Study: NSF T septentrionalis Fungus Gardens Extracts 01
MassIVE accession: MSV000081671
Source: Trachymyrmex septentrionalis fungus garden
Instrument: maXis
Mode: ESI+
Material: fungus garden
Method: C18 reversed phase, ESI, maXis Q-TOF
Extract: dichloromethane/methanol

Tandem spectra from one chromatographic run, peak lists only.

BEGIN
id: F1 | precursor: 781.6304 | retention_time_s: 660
M/Z | norm. int. [%]
244.1367 | 15.6
246.1490 | 22.1
274.1441 | 10.5
290.1393 | 64.7
308.1498 | 11.7
316.1196 | 11.9
318.1325 | 31.4
336.1443 | 100.0
337.1458 | 18.5
354.1550 | 10.6
END

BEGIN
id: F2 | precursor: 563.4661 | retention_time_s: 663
M/Z | norm. int. [%]
195.1360 | 8.9
209.1160 | 100.0
210.1247 | 17.0
237.0428 | 9.0
237.1136 | 61.4
282.2753 | 14.7
295.2154 | 8.5
342.3012 | 9.1
561.3144 | 11.8
561.5490 | 12.6
END

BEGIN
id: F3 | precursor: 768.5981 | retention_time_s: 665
M/Z | norm. int. [%]
256.0860 | 19.1
313.1453 | 22.4
350.1935 | 39.8
351.2015 | 15.6
368.2006 | 20.1
424.2650 | 62.0
442.2780 | 22.7
480.3294 | 100.0
481.3344 | 44.2
554.4037 | 34.2
END

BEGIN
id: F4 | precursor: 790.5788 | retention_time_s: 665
M/Z | norm. int. [%]
445.2722 | 3.4
446.2820 | 3.0
489.2979 | 3.9
548.3928 | 4.4
678.4594 | 4.9
679.4556 | 7.2
786.5775 | 7.3
787.5844 | 12.7
788.5892 | 3.6
790.5798 | 100.0
END

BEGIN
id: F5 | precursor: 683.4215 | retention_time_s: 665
M/Z | norm. int. [%]
221.0478 | 45.0
239.0557 | 45.7
241.0712 | 32.2
353.0894 | 36.5
453.2196 | 67.6
454.2118 | 19.4
557.2789 | 40.0
579.3667 | 33.9
605.3828 | 36.0
683.4165 | 100.0
END

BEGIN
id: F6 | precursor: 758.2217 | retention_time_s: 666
M/Z | norm. int. [%]
221.0846 | 31.4
239.0934 | 34.5
299.0623 | 100.0
341.0207 | 27.9
355.0708 | 46.5
359.0288 | 79.5
360.0275 | 27.4
415.0372 | 41.7
416.0356 | 24.9
429.0889 | 29.0
END

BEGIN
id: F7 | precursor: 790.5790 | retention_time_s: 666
M/Z | norm. int. [%]
223.0618 | 3.5
333.1433 | 5.1
677.4049 | 4.2
678.4578 | 8.1
729.5222 | 4.2
786.6038 | 5.2
787.5887 | 8.7
788.5169 | 4.1
788.5860 | 5.9
790.5786 | 100.0
END

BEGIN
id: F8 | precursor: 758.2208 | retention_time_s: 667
M/Z | norm. int. [%]
225.0424 | 37.0
239.0943 | 29.7
281.0526 | 27.3
299.0630 | 100.0
300.0603 | 21.3
341.0164 | 27.8
355.0706 | 40.4
359.0279 | 58.4
415.0376 | 44.2
429.0888 | 27.4
END

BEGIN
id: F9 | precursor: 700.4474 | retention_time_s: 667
M/Z | norm. int. [%]
286.1461 | 14.2
434.2870 | 14.1
453.2162 | 15.5
557.2797 | 51.3
558.2817 | 13.2
579.3624 | 26.2
605.3799 | 15.6
683.4224 | 100.0
684.4225 | 34.0
685.4269 | 18.7
END

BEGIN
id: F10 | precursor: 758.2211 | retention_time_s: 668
M/Z | norm. int. [%]
225.0431 | 29.3
239.0946 | 30.8
281.0500 | 45.6
299.0615 | 100.0
300.0639 | 24.5
341.0177 | 33.1
355.0687 | 46.7
359.0275 | 86.9
415.0357 | 38.3
429.0889 | 26.0
END

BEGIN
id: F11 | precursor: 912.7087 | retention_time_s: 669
M/Z | norm. int. [%]
289.2535 | 2.7
307.2623 | 100.0
308.2669 | 21.2
309.2636 | 2.6
351.2780 | 2.5
390.1590 | 2.5
853.7229 | 8.8
854.7250 | 6.5
855.7292 | 5.9
912.7115 | 6.0
END

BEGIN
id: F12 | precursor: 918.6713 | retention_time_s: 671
M/Z | norm. int. [%]
270.2480 | 5.8
306.1298 | 4.9
307.2660 | 9.5
308.2636 | 11.0
575.4058 | 10.7
789.9792 | 9.8
853.7416 | 4.8
904.6384 | 4.6
915.6799 | 4.7
918.6702 | 100.0
END

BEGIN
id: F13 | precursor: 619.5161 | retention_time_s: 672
M/Z | norm. int. [%]
207.1203 | 16.2
405.2434 | 14.1
470.4240 | 13.6
478.0137 | 12.5
491.5104 | 17.0
559.5001 | 11.9
617.4206 | 30.0
617.4718 | 100.0
617.7213 | 18.5
617.8979 | 12.2
END

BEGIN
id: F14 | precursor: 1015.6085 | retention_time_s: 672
M/Z | norm. int. [%]
358.0637 | 6.0
474.2872 | 6.5
705.4532 | 5.6
957.6497 | 100.0
958.6582 | 72.7
958.7416 | 4.9
959.6636 | 35.2
961.7123 | 5.8
1012.7081 | 5.6
1013.7210 | 17.9
END

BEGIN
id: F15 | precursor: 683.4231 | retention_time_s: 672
M/Z | norm. int. [%]
327.0772 | 41.7
353.0968 | 42.9
453.2208 | 50.4
479.2352 | 100.0
480.2360 | 39.7
557.2789 | 33.8
579.3616 | 60.8
605.3729 | 45.8
606.3856 | 31.5
683.4263 | 60.4
END

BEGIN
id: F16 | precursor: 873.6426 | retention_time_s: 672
M/Z | norm. int. [%]
170.9693 | 4.4
220.1733 | 3.9
266.9074 | 6.3
307.2623 | 8.6
308.2617 | 8.7
309.2874 | 4.4
593.2568 | 3.9
871.5705 | 4.6
871.6141 | 4.3
873.6423 | 100.0
END

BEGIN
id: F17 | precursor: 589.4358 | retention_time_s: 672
M/Z | norm. int. [%]
223.1247 | 14.7
283.2607 | 54.5
284.2680 | 29.2
309.1268 | 43.6
310.1322 | 14.8
449.2778 | 100.0
450.2927 | 21.9
548.1930 | 14.5
587.5421 | 23.6
589.4335 | 73.6
END

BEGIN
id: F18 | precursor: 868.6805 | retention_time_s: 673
M/Z | norm. int. [%]
233.1719 | 2.6
307.2632 | 100.0
308.2637 | 17.5
316.1517 | 2.4
351.2978 | 4.8
352.2915 | 2.2
356.0743 | 4.8
394.2238 | 3.7
489.8324 | 2.2
865.1030 | 2.9
END

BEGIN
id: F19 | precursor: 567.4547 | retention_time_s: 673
M/Z | norm. int. [%]
175.0147 | 100.0
176.0197 | 9.3
231.0768 | 77.1
259.1031 | 6.3
282.2848 | 11.5
310.3100 | 14.4
510.3806 | 7.4
526.4515 | 8.1
544.9084 | 6.8
564.6414 | 8.6
END

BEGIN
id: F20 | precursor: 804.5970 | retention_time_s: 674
M/Z | norm. int. [%]
341.2979 | 10.2
383.3169 | 9.8
395.2044 | 9.6
579.3528 | 9.3
617.9290 | 8.8
683.4306 | 12.3
684.4223 | 9.5
692.4761 | 9.2
802.5534 | 10.6
804.5890 | 100.0
END

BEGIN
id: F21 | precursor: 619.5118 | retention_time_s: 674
M/Z | norm. int. [%]
223.1518 | 17.1
260.2406 | 10.9
504.3548 | 10.4
505.3499 | 26.3
507.3591 | 15.9
553.5690 | 17.3
558.4780 | 10.4
559.5226 | 12.5
580.4586 | 10.1
617.4780 | 100.0
END

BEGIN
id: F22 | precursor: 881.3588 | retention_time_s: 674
M/Z | norm. int. [%]
215.1833 | 21.0
216.9132 | 38.9
353.1001 | 100.0
459.1111 | 24.8
533.1387 | 78.2
617.2342 | 82.4
619.2197 | 23.3
877.6544 | 20.1
879.0886 | 21.3
879.7415 | 30.3
END

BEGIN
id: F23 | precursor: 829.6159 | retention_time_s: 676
M/Z | norm. int. [%]
199.0677 | 4.7
231.2044 | 4.2
308.2669 | 11.5
340.2116 | 4.8
480.3435 | 4.2
761.9740 | 4.4
767.5644 | 9.0
826.8541 | 4.6
827.5975 | 6.5
829.6186 | 100.0
END

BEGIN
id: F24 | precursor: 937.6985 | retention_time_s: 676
M/Z | norm. int. [%]
167.9930 | 10.5
333.2807 | 10.2
349.0815 | 9.3
879.7368 | 100.0
880.7596 | 35.7
881.7535 | 12.4
934.6649 | 14.7
934.7426 | 15.9
935.6852 | 12.8
935.7300 | 9.7
END

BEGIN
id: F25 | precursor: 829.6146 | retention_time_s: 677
M/Z | norm. int. [%]
210.0668 | 2.3
287.1541 | 1.9
299.0675 | 2.0
300.0694 | 1.8
307.2607 | 3.2
308.2661 | 3.6
309.2752 | 2.7
483.3264 | 1.7
743.5637 | 1.8
829.6143 | 100.0
END

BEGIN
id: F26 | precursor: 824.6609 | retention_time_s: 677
M/Z | norm. int. [%]
205.2015 | 4.9
307.2627 | 100.0
308.2646 | 26.9
338.3010 | 4.3
656.4040 | 4.2
697.4481 | 4.2
712.4733 | 4.0
767.5546 | 6.3
821.1130 | 4.7
821.5578 | 4.1
END

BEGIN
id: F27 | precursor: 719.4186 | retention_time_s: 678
M/Z | norm. int. [%]
205.2049 | 7.6
551.3204 | 5.3
579.3592 | 7.0
652.4368 | 5.3
660.5150 | 7.5
698.4517 | 8.7
706.5145 | 6.1
716.5878 | 6.6
717.5137 | 9.2
719.4214 | 100.0
END

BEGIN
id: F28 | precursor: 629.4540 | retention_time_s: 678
M/Z | norm. int. [%]
223.1477 | 10.8
299.0604 | 18.0
327.2309 | 10.4
357.0721 | 10.2
373.2610 | 13.7
500.3234 | 11.2
527.3878 | 14.3
611.4427 | 16.2
612.4622 | 10.5
629.4594 | 100.0
END

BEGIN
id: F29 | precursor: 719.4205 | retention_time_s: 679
M/Z | norm. int. [%]
192.1457 | 5.1
439.2026 | 7.0
495.2678 | 16.8
551.3267 | 35.4
552.3164 | 4.8
579.3551 | 6.8
607.3903 | 20.0
661.2996 | 4.6
663.4609 | 9.2
719.4198 | 100.0
END

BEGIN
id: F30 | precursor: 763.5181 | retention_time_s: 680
M/Z | norm. int. [%]
341.2988 | 26.0
551.3412 | 25.6
552.3275 | 26.0
607.3967 | 33.1
608.3980 | 24.4
648.2924 | 25.8
664.3201 | 100.0
665.3244 | 45.1
666.3107 | 57.5
719.3611 | 23.4
END

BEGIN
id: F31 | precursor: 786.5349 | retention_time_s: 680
M/Z | norm. int. [%]
495.2671 | 35.7
496.2687 | 23.9
551.3287 | 100.0
552.3286 | 49.7
553.3359 | 11.9
607.3898 | 78.7
608.3948 | 33.7
609.4038 | 7.6
663.4540 | 28.7
664.4540 | 30.2
END

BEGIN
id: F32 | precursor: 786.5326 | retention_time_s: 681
M/Z | norm. int. [%]
495.2641 | 42.0
496.2702 | 23.3
551.3296 | 96.5
552.3333 | 34.1
553.3315 | 8.0
607.3897 | 100.0
608.3941 | 61.4
609.3989 | 13.5
663.4536 | 34.4
664.4564 | 11.1
END

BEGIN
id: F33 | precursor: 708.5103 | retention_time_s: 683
M/Z | norm. int. [%]
495.2623 | 45.4
496.2655 | 15.6
551.3290 | 100.0
552.3303 | 20.6
553.3384 | 8.1
607.3905 | 72.4
608.3995 | 24.5
663.4498 | 34.8
664.4524 | 13.5
706.4840 | 7.6
END

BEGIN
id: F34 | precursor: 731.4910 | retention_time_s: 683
M/Z | norm. int. [%]
215.0443 | 19.4
551.3236 | 16.2
552.3489 | 13.9
607.3834 | 14.5
664.4650 | 15.8
686.4321 | 100.0
687.4417 | 76.1
688.4495 | 27.7
728.4890 | 20.5
729.4974 | 24.7
END

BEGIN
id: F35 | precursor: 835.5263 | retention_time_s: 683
M/Z | norm. int. [%]
286.0119 | 12.7
299.0617 | 35.4
300.0659 | 24.6
301.0533 | 20.8
341.0225 | 15.6
355.0701 | 100.0
356.0723 | 33.3
357.0666 | 19.9
359.0239 | 31.1
429.0910 | 13.7
END

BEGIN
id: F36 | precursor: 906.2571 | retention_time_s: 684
M/Z | norm. int. [%]
221.0874 | 18.5
239.0955 | 37.2
299.0602 | 45.1
341.0160 | 22.2
355.0695 | 100.0
356.0698 | 33.5
359.0294 | 36.9
415.0318 | 23.1
429.0880 | 50.4
430.0864 | 26.6
END

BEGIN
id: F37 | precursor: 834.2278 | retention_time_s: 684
M/Z | norm. int. [%]
223.0625 | 13.1
225.0445 | 20.2
239.0958 | 23.7
281.0509 | 13.7
299.0619 | 46.0
300.0644 | 14.5
341.0190 | 12.7
355.0687 | 100.0
356.0728 | 35.8
357.0712 | 24.8
END

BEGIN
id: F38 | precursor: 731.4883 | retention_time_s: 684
M/Z | norm. int. [%]
179.1011 | 11.2
470.2640 | 10.9
527.3054 | 9.6
552.3319 | 10.8
686.4350 | 44.7
687.4318 | 100.0
713.4530 | 9.7
727.4786 | 15.0
728.4755 | 37.5
729.4664 | 11.2
END

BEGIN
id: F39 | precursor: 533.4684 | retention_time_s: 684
M/Z | norm. int. [%]
212.9636 | 7.2
281.2934 | 27.7
282.2782 | 100.0
299.2496 | 8.5
299.3029 | 7.3
373.3806 | 10.9
433.1989 | 8.8
460.3182 | 7.6
471.4188 | 7.0
531.2297 | 7.8
END

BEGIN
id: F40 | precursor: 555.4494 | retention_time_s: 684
M/Z | norm. int. [%]
167.9879 | 26.7
261.1189 | 43.7
261.1386 | 41.4
262.1293 | 74.9
275.1334 | 34.5
299.0622 | 30.6
365.1386 | 25.1
415.2924 | 35.5
416.2969 | 100.0
555.4530 | 86.0
END

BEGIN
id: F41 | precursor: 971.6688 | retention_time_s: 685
M/Z | norm. int. [%]
327.2968 | 2.5
391.1725 | 2.6
448.1934 | 3.3
853.7114 | 2.7
854.7347 | 3.3
912.2367 | 4.2
913.2239 | 4.2
968.7196 | 7.2
969.7255 | 5.6
971.6618 | 100.0
END

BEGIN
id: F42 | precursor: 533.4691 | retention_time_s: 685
M/Z | norm. int. [%]
167.9949 | 12.4
281.2957 | 22.6
282.2767 | 100.0
304.9816 | 10.4
310.3012 | 12.1
418.1619 | 9.8
472.2748 | 10.9
514.4996 | 10.2
531.3865 | 9.6
531.4692 | 12.4
END

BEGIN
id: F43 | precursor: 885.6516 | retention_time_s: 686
M/Z | norm. int. [%]
251.0969 | 5.0
256.2367 | 4.2
280.6967 | 4.4
336.2200 | 4.4
357.1247 | 5.7
446.2726 | 6.6
575.5065 | 7.8
597.4048 | 4.8
628.9729 | 5.1
885.6559 | 100.0
END

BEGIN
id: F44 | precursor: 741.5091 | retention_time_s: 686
M/Z | norm. int. [%]
187.1529 | 5.3
225.1579 | 3.9
259.2441 | 6.6
447.2858 | 4.3
505.3549 | 4.1
539.4271 | 4.4
559.5195 | 4.4
685.4294 | 7.2
726.7578 | 4.4
741.5078 | 100.0
END

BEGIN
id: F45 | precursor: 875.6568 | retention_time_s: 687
M/Z | norm. int. [%]
192.1186 | 6.1
214.1546 | 5.0
217.1037 | 17.8
309.2699 | 5.3
313.0914 | 6.0
596.4450 | 5.8
603.5425 | 6.0
873.0905 | 6.5
873.6398 | 70.5
875.6541 | 100.0
END

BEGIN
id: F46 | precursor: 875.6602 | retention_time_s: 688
M/Z | norm. int. [%]
217.1054 | 8.8
295.0828 | 6.2
374.1876 | 4.2
453.2537 | 3.7
763.5486 | 4.5
872.5964 | 4.5
873.6376 | 36.9
873.6946 | 12.0
874.0989 | 5.9
875.6541 | 100.0
END

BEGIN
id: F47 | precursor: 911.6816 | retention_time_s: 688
M/Z | norm. int. [%]
239.0930 | 100.0
299.0609 | 59.3
355.0689 | 95.9
356.0678 | 81.4
357.0688 | 80.1
360.0289 | 43.9
361.0299 | 59.2
429.0902 | 86.1
430.0898 | 43.7
431.0861 | 49.2
END

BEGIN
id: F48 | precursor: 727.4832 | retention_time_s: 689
M/Z | norm. int. [%]
209.0927 | 11.8
233.1195 | 9.1
313.1889 | 9.7
516.3580 | 13.9
537.4927 | 9.3
608.3752 | 9.3
685.4381 | 38.4
686.4384 | 9.9
698.4325 | 17.7
727.4850 | 100.0
END

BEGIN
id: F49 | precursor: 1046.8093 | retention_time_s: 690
M/Z | norm. int. [%]
191.1802 | 7.8
307.2645 | 82.7
309.2777 | 100.0
310.2802 | 41.8
353.3087 | 23.4
439.3444 | 9.7
471.2080 | 8.5
744.9506 | 9.3
1006.6871 | 8.0
1046.8016 | 23.7
END

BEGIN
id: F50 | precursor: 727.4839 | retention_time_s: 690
M/Z | norm. int. [%]
202.0610 | 6.2
244.1467 | 8.0
249.1458 | 6.1
408.2963 | 7.3
495.2549 | 12.2
611.8748 | 10.0
685.4350 | 34.9
686.4263 | 6.5
689.0902 | 7.1
727.4860 | 100.0
END

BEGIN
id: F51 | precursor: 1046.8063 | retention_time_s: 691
M/Z | norm. int. [%]
289.2550 | 5.9
307.2619 | 80.4
308.2636 | 6.9
309.2791 | 100.0
310.2840 | 18.2
311.2827 | 5.1
503.3425 | 4.5
879.7352 | 8.0
1043.7380 | 3.7
1046.8044 | 15.5
END

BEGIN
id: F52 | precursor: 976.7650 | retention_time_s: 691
M/Z | norm. int. [%]
283.2623 | 100.0
284.2649 | 12.2
285.2723 | 18.4
307.2626 | 75.2
308.2675 | 16.7
400.2350 | 14.8
674.3854 | 15.5
972.6710 | 14.0
973.6716 | 15.9
976.7569 | 19.5
END

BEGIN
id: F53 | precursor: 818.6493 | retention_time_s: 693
M/Z | norm. int. [%]
261.1073 | 5.8
267.0916 | 5.1
288.1270 | 5.2
438.2927 | 9.1
550.4166 | 9.9
660.5140 | 6.6
706.5236 | 15.3
708.4622 | 5.1
775.4829 | 5.8
818.6489 | 100.0
END

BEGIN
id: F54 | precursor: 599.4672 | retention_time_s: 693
M/Z | norm. int. [%]
187.1115 | 7.1
233.0850 | 5.7
415.2999 | 9.7
433.2732 | 7.9
451.0064 | 7.7
503.4188 | 6.7
518.4642 | 5.8
519.4555 | 7.5
597.5006 | 6.4
599.4609 | 100.0
END

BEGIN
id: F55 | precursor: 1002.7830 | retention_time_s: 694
M/Z | norm. int. [%]
307.2621 | 76.7
308.2654 | 19.8
309.2781 | 100.0
310.2804 | 21.6
311.2910 | 4.4
355.0728 | 9.1
357.0693 | 6.8
361.0264 | 3.5
880.7431 | 4.3
1000.7014 | 4.2
END

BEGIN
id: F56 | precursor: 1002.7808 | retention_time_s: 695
M/Z | norm. int. [%]
307.2642 | 100.0
308.2694 | 13.1
309.2779 | 71.9
310.2827 | 24.2
333.2766 | 6.8
351.2882 | 5.3
356.0708 | 10.8
431.0909 | 5.4
1000.7153 | 13.2
1002.7747 | 22.2
END

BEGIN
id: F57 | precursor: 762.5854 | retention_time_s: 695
M/Z | norm. int. [%]
492.3288 | 8.5
494.3555 | 16.7
520.3176 | 6.4
606.4702 | 18.7
607.4710 | 5.7
607.5193 | 5.2
627.4648 | 4.9
650.4553 | 6.9
651.4679 | 5.7
762.5873 | 100.0
END

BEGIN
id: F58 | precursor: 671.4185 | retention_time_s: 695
M/Z | norm. int. [%]
182.1207 | 5.4
237.1205 | 5.9
245.1087 | 8.9
525.3035 | 8.8
612.4530 | 6.4
667.6818 | 6.5
667.8004 | 6.3
668.1225 | 5.6
669.5168 | 5.8
671.4189 | 100.0
END

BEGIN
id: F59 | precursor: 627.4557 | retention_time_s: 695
M/Z | norm. int. [%]
287.1942 | 44.7
288.1951 | 14.2
315.2293 | 87.4
316.2357 | 15.7
355.0677 | 18.5
363.2486 | 18.7
385.2360 | 28.7
624.4813 | 14.3
625.5443 | 14.9
627.4623 | 100.0
END

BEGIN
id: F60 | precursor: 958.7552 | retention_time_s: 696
M/Z | norm. int. [%]
289.2501 | 5.3
307.2607 | 75.7
308.2654 | 40.2
309.2775 | 100.0
310.2786 | 30.6
351.2868 | 10.6
396.3061 | 3.8
441.3525 | 4.3
759.4923 | 3.8
958.7440 | 8.8
END
